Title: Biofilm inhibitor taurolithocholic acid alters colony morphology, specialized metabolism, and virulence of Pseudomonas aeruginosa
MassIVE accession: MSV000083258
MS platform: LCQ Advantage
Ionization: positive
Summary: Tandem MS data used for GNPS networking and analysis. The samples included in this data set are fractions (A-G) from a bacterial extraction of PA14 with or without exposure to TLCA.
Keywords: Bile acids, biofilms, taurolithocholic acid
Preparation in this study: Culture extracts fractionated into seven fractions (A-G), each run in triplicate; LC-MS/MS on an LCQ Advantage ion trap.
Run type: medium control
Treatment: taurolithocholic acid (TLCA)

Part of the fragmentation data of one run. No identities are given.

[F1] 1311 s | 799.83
≤ 10 % at m/z 442.04 765.34.
10–50 % at m/z 541.91 586.28 652.23 674.75 721.74 724.99 764.44 767.41.
> 50 % at m/z 385.01 473.97 517.00 781.88 800.19.

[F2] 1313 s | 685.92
≤ 10 % at m/z 355.91 356.80 359.51 360.52 371.79 372.59 373.67 387.53 445.69 446.81 459.87 460.89 462.54.
10–50 % at m/z 354.90 358.44 430.80.
> 50 % at m/z 428.81 429.77.

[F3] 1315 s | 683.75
≤ 10 % at m/z 238.49 268.79 284.53 298.65 342.15 356.73 357.70 370.95 386.39 444.71 446.41 460.05 460.69 488.82.
10–50 % at m/z 354.79 358.43 372.44.
> 50 % at m/z 428.73.

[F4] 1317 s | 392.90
≤ 10 % at m/z 112.67 113.66 150.89 162.82 166.00 168.60 180.67 181.79 262.39 280.60.
10–50 % at m/z 149.87 166.72 167.63 260.19.
> 50 % at m/z 148.84 261.36 278.75 279.71.

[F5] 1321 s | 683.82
≤ 10 % at m/z 238.67 266.91 284.66 298.54 342.34 354.81 356.38 357.23 370.75 386.45 444.65 446.44 459.29 683.87.
10–50 % at m/z 358.47 372.58 460.39.
> 50 % at m/z 428.72.

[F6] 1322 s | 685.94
≤ 10 % at m/z 355.87 356.88 372.41 373.55 385.95 446.92 462.38 667.55 685.84.
10–50 % at m/z 354.79 358.37 359.49 360.47 430.77 460.21 461.32.
> 50 % at m/z 428.87 429.82.

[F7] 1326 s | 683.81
≤ 10 % at m/z 238.49 268.81 284.58 298.60 356.51 357.53 372.50 386.43 388.23 390.15 444.74 446.41 459.66 683.69.
10–50 % at m/z 354.83 358.46 460.45.
> 50 % at m/z 428.75.

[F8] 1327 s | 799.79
10–50 % at m/z 281.69 541.10 563.10 613.88 660.96 669.38 701.01.
> 50 % at m/z 539.08 685.24 711.84 781.17.

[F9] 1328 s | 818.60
10–50 % at m/z 296.68 358.26 615.47 690.42 704.90 705.87 737.66 800.94.
> 50 % at m/z 297.76 406.75 409.91 419.00 424.89 591.12 655.63 717.37 756.38 818.32.

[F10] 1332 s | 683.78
≤ 10 % at m/z 237.87 238.63 268.78 282.61 284.65 298.53 342.43 356.46 357.61 386.47 389.98 444.65 683.81.
10–50 % at m/z 354.86 358.47 372.45 460.37.
> 50 % at m/z 428.73.

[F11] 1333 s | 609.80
≤ 10 % at m/z 238.54 268.89 283.54 296.94 355.76 372.43 385.26 414.53 446.33 488.90 576.70 592.41 610.00.
10–50 % at m/z 284.68 298.38 370.64 386.44.
> 50 % at m/z 354.73.

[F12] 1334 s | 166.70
≤ 10 % at m/z 101.91 134.93 137.90 149.88.
10–50 % at m/z 120.77 148.56.
> 50 % at m/z 119.86 166.84.

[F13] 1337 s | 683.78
≤ 10 % at m/z 238.47 284.63 298.76 342.62 356.84 357.60 370.71 386.36 389.79 390.48 444.52 459.19 683.79.
10–50 % at m/z 354.80 358.38 372.50 460.37.
> 50 % at m/z 428.76.

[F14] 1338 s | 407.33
10–50 % at m/z 165.01 186.57 222.30 251.60 275.87 291.42 293.01 322.92 337.06 348.06 371.58 379.80 390.71 393.50.
> 50 % at m/z 148.80 198.72 388.78 407.01.

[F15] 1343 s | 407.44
10–50 % at m/z 154.09 164.90 181.59 182.68 202.00 234.73 276.64 294.71 320.58 336.20 360.89 361.91 389.77.
> 50 % at m/z 260.26 278.38 339.72 376.78 388.83.

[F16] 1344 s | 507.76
≤ 10 % at m/z 165.96 236.95 300.26 319.89 378.35 478.59 508.11.
10–50 % at m/z 240.69 324.64 336.84 337.71 377.17 381.65 390.77 438.84 457.51 470.53.
> 50 % at m/z 391.80.

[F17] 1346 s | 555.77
10–50 % at m/z 275.76 280.27 296.76 301.84 326.67 372.02 389.50 391.00 391.73 416.08 506.50 520.11 521.19 539.22.
> 50 % at m/z 229.71 455.99 537.48 556.03.

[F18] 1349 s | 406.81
10–50 % at m/z 148.66 164.83 240.06 241.80 243.97 261.37 278.50 285.41 313.84 316.41 322.19 326.78 344.52 373.89 387.86 388.88.
> 50 % at m/z 128.31 406.99.

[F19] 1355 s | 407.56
10–50 % at m/z 148.68 166.59 238.17 249.75 259.79 275.53 277.18 290.93 310.16 348.92 361.52 376.85.
> 50 % at m/z 182.81 276.55 278.45 388.92 389.78 398.40.

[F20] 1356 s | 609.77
≤ 10 % at m/z 237.81 238.59 268.87 282.75 297.86 311.98 370.71 372.22 443.46 453.64 488.60 509.77 576.74 592.34.
10–50 % at m/z 284.60 298.60 386.35.
> 50 % at m/z 354.75.

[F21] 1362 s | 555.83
10–50 % at m/z 288.95 308.58 367.19 374.85 440.08 441.06 475.33 495.72 555.71.
> 50 % at m/z 319.39 325.68 328.84 370.62 390.71 433.35 466.63 511.21 537.51.

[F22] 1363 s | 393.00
≤ 10 % at m/z 111.74 112.39 113.53 150.97 162.88 180.62 181.70 257.58 259.98.
10–50 % at m/z 149.85 166.70 167.67 261.69 280.74.
> 50 % at m/z 148.93 260.90 278.59 279.64.

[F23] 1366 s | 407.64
10–50 % at m/z 128.70 166.16 166.79 260.48 268.04 294.48 321.92 331.50 359.65 361.01 379.19 390.58.
> 50 % at m/z 164.95 277.81 278.60 347.88 388.86 389.74.

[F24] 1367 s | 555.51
10–50 % at m/z 326.55 328.13 343.02 393.68 396.21 409.98 424.03 440.89 450.73 506.03 548.13.
> 50 % at m/z 339.01 355.82 370.55 371.88 459.12 537.03 537.87.

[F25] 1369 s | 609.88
≤ 10 % at m/z 238.45 266.80 268.87 280.93 297.72 316.17 372.54 384.04 414.84 576.62 592.55.
10–50 % at m/z 284.65 298.58 370.68 385.81 386.49 609.82.
> 50 % at m/z 354.78.

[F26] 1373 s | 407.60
10–50 % at m/z 128.64 148.79 165.78 182.52 275.82 280.34 338.56 360.67 376.85 389.91.
> 50 % at m/z 164.96 166.68 278.76 294.79 355.48 385.50 388.91 408.00.

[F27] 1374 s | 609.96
≤ 10 % at m/z 238.42 252.58 266.90 268.91 282.82 284.57 294.78 298.51 312.54 316.49 385.31 576.63 592.44.
10–50 % at m/z 370.65 372.27 386.44 609.84.
> 50 % at m/z 354.74.

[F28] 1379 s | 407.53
10–50 % at m/z 165.55 166.64 239.58 241.62 261.33 298.81 314.52 344.95 358.18 363.58 370.93 376.72.
> 50 % at m/z 148.78 220.90 275.94 278.74 318.80 388.98.

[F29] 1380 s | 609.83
≤ 10 % at m/z 238.35 252.69 266.79 302.45 312.68 316.39 330.78 385.41 446.20 576.62 592.66 609.96.
10–50 % at m/z 284.59 298.51 370.64 372.41 386.43.
> 50 % at m/z 354.76.

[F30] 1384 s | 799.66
≤ 10 % at m/z 611.02.
10–50 % at m/z 444.52 465.21 633.58 671.93 686.77 702.39 709.24 741.30 755.33 778.86 781.11.
> 50 % at m/z 769.18 770.10.
